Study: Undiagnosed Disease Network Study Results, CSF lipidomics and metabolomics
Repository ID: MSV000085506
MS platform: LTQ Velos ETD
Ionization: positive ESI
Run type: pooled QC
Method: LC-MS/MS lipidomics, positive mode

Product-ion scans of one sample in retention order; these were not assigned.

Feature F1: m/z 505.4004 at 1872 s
181.0226: 5.3; 192.9540: 6.0; 253.1363: 4.6; 296.1138: 4.7; 330.0164: 4.9; 344.3020: 5.0; 379.3684: 5.5; 387.0354: 10.3; 419.4701: 5.6; 420.2823: 8.7; 420.9837: 7.9; 445.3282: 16.0; 446.2687: 17.7; 447.1696: 15.7; 461.2142: 4.5; 462.1941: 4.5; 463.1422: 5.9; 469.2245: 4.3; 470.3300: 4.6; 487.2392: 55.1; 488.3528: 29.3; 496.9652: 100.0

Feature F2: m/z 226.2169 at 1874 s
86.0987: 70.5; 100.0803: 79.3; 123.1316: 11.2; 127.1702: 5.3; 140.1754: 5.8; 150.1342: 13.3; 154.1958: 2.2; 155.1935: 6.3; 165.1737: 2.4; 166.0454: 100.0; 167.1586: 54.2; 168.1721: 14.6; 169.2104: 10.7; 180.1526: 3.5; 184.0876: 8.8; 184.9926: 4.4; 208.1180: 22.0

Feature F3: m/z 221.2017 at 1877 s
81.0610: 8.8; 94.0556: 4.7; 113.1342: 10.3; 121.1182: 3.3; 133.1674: 9.6; 134.9418: 3.7; 136.0762: 7.8; 149.1244: 11.6; 152.9134: 6.2; 155.0757: 16.8; 161.0708: 30.3; 161.9802: 34.3; 163.0800: 7.5; 164.1360: 18.1; 165.0731: 14.3; 173.1760: 4.8; 175.1541: 20.9; 180.1328: 5.3; 193.1662: 15.3; 203.1608: 100.0; 204.1239: 39.4; 206.1843: 4.7

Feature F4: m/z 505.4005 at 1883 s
283.3505: 7.0; 387.1363: 7.0; 395.1439: 7.1; 417.3682: 9.4; 420.0285: 11.7; 421.1793: 14.9; 423.3388: 14.8; 428.2678: 6.2; 429.3474: 10.3; 437.3427: 12.4; 443.4344: 7.6; 445.2896: 25.3; 446.3612: 14.4; 447.1857: 41.6; 448.0917: 9.6; 459.4762: 14.8; 461.4825: 9.3; 471.2571: 7.0; 477.2572: 9.1; 487.3467: 56.8; 488.3619: 62.3; 497.1045: 100.0

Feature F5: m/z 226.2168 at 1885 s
100.1216: 70.4; 126.1195: 3.9; 136.1546: 2.1; 141.1450: 42.9; 142.1179: 2.5; 150.1874: 10.6; 155.1604: 4.5; 165.2020: 3.7; 166.1231: 97.2; 167.2048: 56.2; 168.1956: 24.3; 169.1992: 7.6; 208.2133: 15.3; 209.1687: 9.0; 226.2136: 100.0

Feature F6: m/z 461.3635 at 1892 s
83.1009: 7.5; 85.0922: 39.9; 99.0788: 43.2; 113.0901: 5.9; 141.0960: 82.5; 148.9740: 10.0; 155.1210: 69.2; 167.1081: 2.2; 289.1551: 100.0; 301.2175: 3.0; 303.0798: 92.8; 307.1742: 34.2; 321.1846: 29.2; 373.2832: 2.3; 376.1451: 2.2; 387.1862: 2.3; 401.1950: 13.5; 403.2314: 10.1; 425.1305: 2.6; 443.3035: 14.1; 444.2466: 3.4; 452.9542: 3.8

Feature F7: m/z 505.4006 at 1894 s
281.3020: 4.8; 355.1073: 4.2; 375.1663: 4.3; 378.3035: 4.3; 387.1641: 8.8; 406.8514: 6.6; 415.6847: 4.0; 417.2942: 6.9; 418.1841: 5.9; 420.1109: 7.4; 421.0881: 4.8; 423.1330: 5.5; 431.2646: 7.5; 445.2156: 22.4; 446.1615: 11.6; 447.1154: 29.8; 448.1341: 10.6; 460.8823: 6.5; 464.2704: 5.8; 487.3638: 44.3; 488.3246: 19.4; 496.9924: 100.0

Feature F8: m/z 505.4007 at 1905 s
212.9753: 4.2; 321.0400: 4.0; 329.3170: 6.3; 355.3194: 5.2; 387.2222: 5.5; 389.0945: 6.7; 405.2223: 4.2; 410.9368: 3.8; 417.4068: 5.0; 420.1350: 7.0; 421.1497: 9.6; 443.3040: 4.3; 445.1169: 23.7; 446.1557: 10.5; 447.1539: 13.7; 448.1017: 8.0; 463.0222: 4.2; 464.1495: 5.7; 470.0281: 5.1; 487.3484: 30.6; 488.3302: 16.0; 497.0732: 100.0

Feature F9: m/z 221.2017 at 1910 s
59.0544: 8.9; 111.1525: 7.8; 112.0990: 5.9; 112.9641: 8.5; 124.1447: 7.2; 136.0983: 9.7; 151.1337: 11.3; 161.0844: 15.1; 162.0493: 61.4; 163.0237: 15.8; 165.1380: 10.7; 175.1761: 19.2; 177.0438: 8.6; 178.0702: 3.6; 179.0831: 23.3; 183.1752: 4.2; 185.1939: 6.5; 193.1129: 17.9; 198.2249: 4.4; 203.2090: 100.0; 204.1899: 21.0; 209.0634: 4.3

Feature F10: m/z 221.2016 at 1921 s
58.9664: 12.1; 96.0639: 3.7; 113.0514: 4.6; 124.0061: 9.6; 133.1789: 6.6; 135.0351: 3.4; 136.0731: 5.3; 137.0916: 6.4; 155.0219: 3.5; 159.1921: 4.5; 161.0585: 38.9; 161.9982: 20.3; 163.0972: 19.6; 164.1211: 7.4; 173.1620: 10.3; 177.1559: 16.5; 179.1705: 7.1; 180.0435: 5.1; 185.1725: 7.2; 193.1942: 18.9; 203.1867: 100.0; 204.1752: 33.6

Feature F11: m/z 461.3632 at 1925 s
83.0785: 9.3; 85.0924: 39.1; 99.1282: 37.0; 113.1505: 8.9; 141.1048: 76.1; 149.0565: 11.0; 155.0758: 59.3; 287.9814: 4.1; 289.0919: 100.0; 303.1245: 84.1; 307.1370: 35.0; 321.2162: 33.7; 401.2301: 7.4; 403.1261: 13.6; 404.0384: 2.3; 419.2443: 2.1; 420.1777: 3.1; 443.4123: 7.7; 444.1795: 2.3; 452.9290: 3.7

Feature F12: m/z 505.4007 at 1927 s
253.0661: 5.2; 355.1460: 5.7; 373.3122: 6.1; 387.2789: 5.2; 393.3015: 6.6; 417.2600: 4.6; 420.0283: 7.2; 421.0320: 15.5; 424.2526: 4.7; 428.3703: 5.1; 429.3048: 5.2; 431.1607: 6.3; 444.1388: 4.9; 445.1504: 17.9; 446.1249: 20.1; 447.1898: 35.3; 448.1961: 8.1; 463.2861: 6.3; 470.1677: 9.1; 487.4278: 33.9; 488.2896: 31.2; 497.0979: 100.0

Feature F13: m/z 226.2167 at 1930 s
72.0805: 13.2; 100.1347: 85.9; 123.0886: 18.8; 140.1578: 7.6; 141.1032: 36.3; 150.1548: 19.2; 154.1983: 3.2; 155.1862: 6.3; 165.1089: 3.7; 166.0724: 100.0; 167.1603: 45.8; 168.1812: 27.4; 208.1945: 13.4; 209.1919: 9.0

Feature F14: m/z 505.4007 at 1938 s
253.0760: 5.3; 311.3302: 4.3; 329.0669: 5.0; 387.2097: 4.7; 401.6506: 4.3; 405.3170: 8.0; 420.0322: 8.3; 421.1252: 5.5; 422.9641: 7.0; 428.4228: 6.0; 430.9202: 4.4; 443.2714: 4.1; 445.1885: 44.0; 446.1169: 8.7; 447.2401: 30.5; 448.0668: 7.1; 461.3722: 15.4; 463.2427: 8.1; 470.2488: 7.1; 487.3644: 31.9; 488.4777: 16.2; 496.9922: 100.0

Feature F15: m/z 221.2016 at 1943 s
59.0386: 6.1; 67.0536: 4.0; 109.1460: 12.7; 117.0597: 7.3; 123.1428: 6.7; 132.9625: 7.3; 137.0973: 5.6; 147.1160: 4.5; 151.1763: 4.8; 159.1523: 9.7; 160.9503: 46.7; 161.9949: 42.7; 163.0796: 8.6; 164.2082: 11.0; 165.1900: 31.9; 175.1357: 50.5; 177.2061: 25.2; 193.1892: 15.5; 203.0883: 100.0; 204.0815: 62.6; 204.7969: 5.9; 206.0461: 6.7

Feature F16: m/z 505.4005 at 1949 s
355.0516: 13.1; 372.0835: 7.5; 373.1138: 6.8; 387.1937: 7.7; 388.0275: 6.6; 389.0746: 7.8; 417.1641: 7.4; 418.4651: 6.9; 419.9592: 6.9; 420.9399: 8.2; 423.2083: 11.4; 445.1839: 38.8; 446.1875: 7.5; 447.2331: 38.7; 448.1345: 10.6; 463.2050: 15.4; 464.0288: 7.9; 469.2599: 11.7; 470.2253: 6.7; 487.2822: 62.6; 488.3428: 61.5; 496.9225: 100.0

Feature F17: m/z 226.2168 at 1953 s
57.9925: 3.4; 72.0958: 7.9; 127.1414: 6.0; 140.1720: 4.7; 150.1276: 14.2; 155.0873: 2.5; 165.1495: 4.8; 166.1404: 100.0; 167.1806: 52.4; 168.1764: 16.4; 180.1923: 2.5; 185.1567: 4.4; 208.2358: 19.5; 209.2293: 7.0

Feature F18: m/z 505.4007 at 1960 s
253.0769: 6.4; 323.3285: 6.5; 351.2203: 5.9; 355.0614: 7.0; 385.1721: 5.1; 387.2129: 11.5; 388.8319: 10.4; 419.8909: 11.1; 421.0343: 15.5; 423.1797: 7.7; 443.2305: 5.5; 445.1192: 21.2; 446.1999: 16.1; 447.1637: 29.1; 461.3992: 10.5; 463.1614: 5.2; 469.3314: 7.4; 469.9882: 5.4; 487.3812: 33.9; 488.3748: 30.3; 496.8480: 100.0; 497.4589: 38.3

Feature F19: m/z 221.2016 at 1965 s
85.1049: 5.2; 109.0246: 8.3; 124.1267: 4.8; 133.1281: 10.5; 135.1219: 8.3; 150.1696: 4.5; 159.1950: 5.9; 161.0585: 47.6; 162.0380: 66.6; 163.0759: 25.9; 165.0860: 20.3; 173.1892: 20.0; 175.1030: 40.0; 177.1543: 9.5; 178.2031: 49.0; 178.9958: 21.9; 180.1914: 6.7; 185.0021: 5.3; 193.0285: 16.3; 203.0758: 100.0; 204.0821: 70.6; 212.0675: 6.7

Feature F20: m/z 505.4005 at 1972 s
351.1943: 6.5; 356.1147: 4.1; 371.1331: 7.8; 387.3141: 9.3; 393.0072: 4.1; 419.9587: 11.3; 421.1016: 11.5; 428.2843: 6.2; 431.0771: 6.6; 437.1329: 4.0; 445.2082: 13.8; 446.4635: 8.8; 447.2777: 13.2; 463.2000: 6.4; 464.9677: 5.3; 469.2789: 4.9; 482.4301: 4.3; 487.3437: 32.4; 488.1837: 22.7; 489.0013: 4.1; 497.1646: 70.2; 505.3984: 100.0

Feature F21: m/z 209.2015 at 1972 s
59.0420: 3.1; 86.1227: 3.2; 100.1049: 20.9; 124.1152: 21.8; 135.1352: 3.3; 138.1534: 6.1; 139.1236: 61.1; 149.0028: 94.5; 151.1109: 3.7; 152.0802: 52.2; 153.1080: 12.3; 163.1155: 2.3; 165.2155: 2.9; 166.1784: 11.3; 167.0732: 55.8; 167.9259: 4.1; 181.2061: 5.3; 182.1939: 92.6; 182.7940: 4.8; 191.0896: 100.0; 206.1984: 6.4

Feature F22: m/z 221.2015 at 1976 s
59.0896: 18.0; 123.1193: 18.2; 133.0609: 6.1; 147.1707: 5.8; 150.1057: 12.8; 157.2054: 4.2; 159.1943: 16.7; 161.1268: 32.3; 161.9896: 62.5; 164.1841: 25.2; 165.1990: 16.2; 173.1111: 11.7; 175.1915: 43.1; 179.2330: 12.2; 180.1250: 20.3; 193.1642: 25.8; 203.1276: 100.0; 204.1841: 52.0

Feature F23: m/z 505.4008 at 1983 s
313.2863: 5.7; 329.1064: 9.8; 345.1716: 5.3; 355.1418: 8.4; 365.2258: 8.2; 385.3306: 9.1; 387.1775: 9.6; 417.2221: 10.0; 420.9677: 16.1; 422.9958: 8.8; 429.2762: 6.2; 431.0589: 6.4; 445.2325: 33.3; 446.1881: 18.3; 447.1004: 42.4; 448.0988: 10.5; 464.1960: 5.8; 469.2958: 13.4; 487.3174: 32.4; 488.3243: 31.3; 497.0311: 100.0; 498.3361: 9.4

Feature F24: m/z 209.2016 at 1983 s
124.1667: 29.1; 135.0818: 3.6; 138.1558: 8.7; 139.0858: 58.8; 149.0844: 72.8; 152.0504: 56.6; 153.1319: 19.2; 166.8451: 43.7; 167.8233: 4.1; 173.1558: 3.9; 177.1782: 2.4; 181.1224: 5.1; 182.2147: 100.0; 191.1737: 88.6; 192.2091: 29.7; 206.2598: 3.3

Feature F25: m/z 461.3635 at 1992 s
85.0621: 34.0; 99.0650: 43.5; 113.1311: 8.6; 141.1223: 83.5; 148.9932: 12.7; 155.1119: 61.6; 167.0526: 3.7; 287.3535: 2.1; 289.1221: 100.0; 301.1743: 2.4; 303.0759: 82.2; 307.2295: 35.6; 321.1350: 26.6; 376.9611: 3.9; 387.2794: 2.4; 401.1376: 9.2; 403.1299: 11.2; 417.0333: 2.3; 425.1662: 2.5; 443.2341: 10.1; 444.3084: 3.3; 452.8971: 7.3

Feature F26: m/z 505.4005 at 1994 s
320.0962: 6.6; 347.2593: 6.7; 355.1238: 10.6; 373.2549: 7.7; 388.9663: 7.4; 405.3969: 7.5; 417.3175: 6.6; 418.1118: 8.7; 420.3300: 18.1; 421.0402: 21.9; 433.1049: 7.4; 434.3690: 8.3; 443.2172: 6.8; 445.0492: 37.1; 446.1429: 16.2; 447.2479: 30.0; 464.3298: 8.2; 469.4714: 12.9; 470.4060: 6.5; 487.3178: 56.2; 488.2980: 49.3; 497.0669: 100.0

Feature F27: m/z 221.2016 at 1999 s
59.0353: 6.2; 81.0736: 6.4; 113.0914: 4.2; 124.0793: 8.7; 135.1748: 7.8; 136.1581: 21.3; 150.1562: 7.9; 151.1991: 23.3; 156.9470: 6.1; 161.1058: 44.1; 161.9845: 51.1; 163.0317: 22.1; 165.1888: 26.3; 173.2123: 12.3; 175.2256: 42.9; 177.1926: 7.2; 179.2318: 23.0; 180.8688: 4.6; 193.2393: 26.6; 203.1112: 100.0; 204.1726: 66.8; 218.0405: 6.8

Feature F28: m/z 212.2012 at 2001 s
58.0371: 9.8; 100.1180: 100.0; 108.0280: 8.0; 111.1254: 3.3; 112.0408: 5.6; 114.1430: 6.8; 127.1191: 12.7; 138.1262: 4.8; 141.1089: 83.0; 152.1197: 47.6; 154.1251: 25.4; 166.0736: 6.0; 169.2150: 10.7; 170.1533: 9.0; 180.1172: 6.0; 184.1670: 2.2; 194.1202: 17.8; 195.1487: 19.6; 212.1998: 96.0

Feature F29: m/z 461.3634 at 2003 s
83.0549: 9.1; 85.0867: 38.6; 99.0476: 40.5; 113.0330: 6.6; 141.0767: 83.6; 148.9914: 9.3; 155.0952: 67.6; 167.0635: 2.2; 255.0519: 2.1; 289.0506: 100.0; 303.0915: 89.2; 307.1541: 35.5; 321.1610: 27.4; 377.0102: 2.9; 387.1862: 3.0; 401.1048: 7.7; 403.1021: 14.8; 417.4047: 2.2; 443.2338: 12.4; 444.3127: 3.6; 452.9753: 4.3

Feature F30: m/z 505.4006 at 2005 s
329.3392: 3.9; 349.2271: 4.9; 355.2139: 3.9; 387.3129: 9.3; 389.1118: 5.3; 420.1432: 9.4; 421.1727: 6.4; 428.3534: 4.9; 431.3264: 5.5; 434.7263: 3.4; 437.0468: 4.8; 445.1309: 16.9; 446.1659: 6.1; 447.2510: 14.4; 448.4857: 3.8; 461.4932: 3.6; 463.1377: 4.6; 464.3134: 4.1; 487.3351: 29.3; 488.3028: 20.6; 497.1262: 70.4; 505.3992: 100.0

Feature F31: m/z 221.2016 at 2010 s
94.1297: 3.5; 100.8862: 3.5; 122.1608: 9.0; 124.0766: 7.5; 136.1307: 18.0; 145.1649: 7.6; 149.1483: 4.7; 150.1940: 4.8; 151.2001: 23.6; 158.0925: 4.2; 161.2069: 37.1; 162.0791: 45.5; 163.1696: 27.7; 164.1148: 16.2; 165.1134: 25.3; 175.1615: 32.0; 180.0162: 8.9; 193.2039: 14.9; 203.1886: 100.0; 204.0839: 66.9

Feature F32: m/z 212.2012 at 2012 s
58.0675: 9.6; 72.0977: 86.7; 100.0925: 85.6; 108.1148: 5.5; 112.0961: 6.7; 123.1629: 23.0; 125.1143: 3.6; 127.0878: 8.8; 136.1146: 8.1; 138.1570: 4.6; 141.0826: 77.7; 152.1349: 64.9; 153.1024: 26.1; 154.1877: 28.2; 155.1688: 10.6; 166.0547: 5.6; 168.1965: 2.7; 180.1061: 2.9; 193.1316: 3.5; 194.1981: 22.9; 195.1732: 15.3; 212.1985: 100.0

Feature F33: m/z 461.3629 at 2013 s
83.0703: 9.1; 85.0699: 36.6; 99.0583: 41.4; 113.0699: 6.7; 141.1219: 82.6; 149.0854: 9.9; 155.1136: 56.0; 167.0312: 2.9; 289.0595: 100.0; 301.2685: 2.0; 303.0859: 81.2; 307.1329: 31.0; 321.1677: 28.1; 401.0728: 5.9; 403.1676: 12.7; 425.2687: 2.4; 443.2038: 10.6; 444.0616: 2.7; 452.6835: 4.0

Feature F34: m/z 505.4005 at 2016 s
193.1050: 3.7; 253.0230: 4.2; 263.1518: 3.5; 320.1124: 4.5; 371.3989: 3.6; 378.8130: 3.0; 387.1295: 3.6; 389.3524: 7.8; 391.3110: 3.2; 417.4379: 4.9; 420.0991: 3.0; 420.9235: 7.0; 445.1573: 10.5; 446.2966: 10.3; 447.2355: 18.7; 462.0130: 3.9; 462.9444: 3.8; 464.3581: 4.2; 487.4439: 24.4; 488.5802: 13.5; 497.0607: 100.0; 497.8326: 3.3

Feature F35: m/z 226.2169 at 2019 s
86.1011: 52.3; 100.0790: 72.0; 123.1061: 15.2; 126.1406: 4.1; 141.1428: 39.2; 143.1731: 2.5; 150.1042: 9.6; 165.1863: 4.2; 166.1020: 100.0; 167.1862: 48.8; 168.2151: 23.2; 180.2030: 2.1; 184.2322: 7.3; 208.2136: 16.6; 209.1833: 8.0

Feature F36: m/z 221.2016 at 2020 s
58.9929: 7.5; 81.0154: 4.7; 95.0979: 8.1; 105.0020: 3.7; 124.9903: 10.4; 135.0381: 5.7; 137.1722: 9.8; 148.1214: 3.8; 150.0726: 4.5; 151.0760: 8.1; 159.1953: 4.7; 161.1424: 44.6; 162.0297: 49.6; 165.2061: 26.5; 172.9314: 7.2; 175.2210: 50.1; 187.1464: 4.5; 193.1741: 25.2; 203.1036: 100.0; 204.1379: 75.6

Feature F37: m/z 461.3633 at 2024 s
85.0792: 29.4; 99.0757: 36.2; 113.1214: 6.2; 141.0670: 70.2; 149.0146: 9.9; 155.1116: 51.7; 167.1854: 2.9; 289.0764: 100.0; 301.1143: 4.1; 302.3187: 6.5; 303.1653: 70.4; 307.2109: 29.1; 321.1657: 26.6; 401.1443: 8.5; 403.0866: 8.0; 443.3458: 8.6; 444.3488: 2.6; 452.8458: 4.2

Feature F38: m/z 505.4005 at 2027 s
236.8592: 9.7; 277.0375: 6.2; 306.9306: 7.4; 317.0459: 8.1; 329.3236: 6.7; 346.8434: 11.4; 355.0120: 7.1; 387.1426: 7.0; 420.1631: 8.7; 421.1525: 14.4; 428.2063: 5.9; 429.5012: 6.8; 445.1189: 36.2; 445.9944: 14.5; 447.1873: 44.8; 448.0639: 8.6; 469.3214: 17.1; 486.6788: 12.2; 487.4000: 47.2; 488.3369: 39.2; 496.8471: 100.0; 497.5136: 38.8

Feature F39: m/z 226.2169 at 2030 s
58.0659: 2.1; 100.1212: 80.8; 123.0747: 12.7; 140.1752: 10.2; 150.1755: 8.7; 166.1532: 97.9; 167.1752: 60.9; 169.1637: 9.4; 184.2004: 6.0; 208.2248: 18.6; 209.2662: 11.0; 226.2185: 100.0

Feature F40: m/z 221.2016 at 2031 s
59.0549: 9.5; 63.0393: 5.3; 122.1635: 5.3; 150.9652: 5.8; 161.0553: 37.3; 162.0588: 48.8; 163.1410: 18.1; 173.1925: 18.5; 175.1649: 48.8; 179.1530: 32.8; 185.1782: 4.4; 186.1030: 4.2; 193.1003: 21.0; 203.1570: 100.0; 204.2107: 59.6

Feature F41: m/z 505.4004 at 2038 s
330.8297: 5.3; 345.2786: 5.9; 373.2581: 5.5; 387.3834: 7.5; 393.3844: 6.1; 405.3067: 5.6; 419.1444: 5.2; 421.1199: 13.1; 423.3259: 5.9; 443.4655: 6.5; 445.2099: 20.4; 446.1362: 9.1; 447.2420: 22.5; 459.4521: 4.8; 464.2662: 12.0; 469.1509: 7.6; 470.2398: 5.8; 487.3526: 44.7; 488.2848: 36.8; 489.0622: 6.0; 496.9117: 100.0; 497.5141: 41.3

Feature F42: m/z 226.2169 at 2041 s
100.1062: 76.3; 126.1669: 5.3; 127.1140: 4.5; 128.1481: 2.4; 141.1531: 44.0; 150.1914: 11.9; 165.2086: 5.5; 166.0938: 100.0; 167.1739: 53.3; 169.1791: 8.6; 180.2238: 4.6; 208.1259: 18.4; 209.2563: 9.9
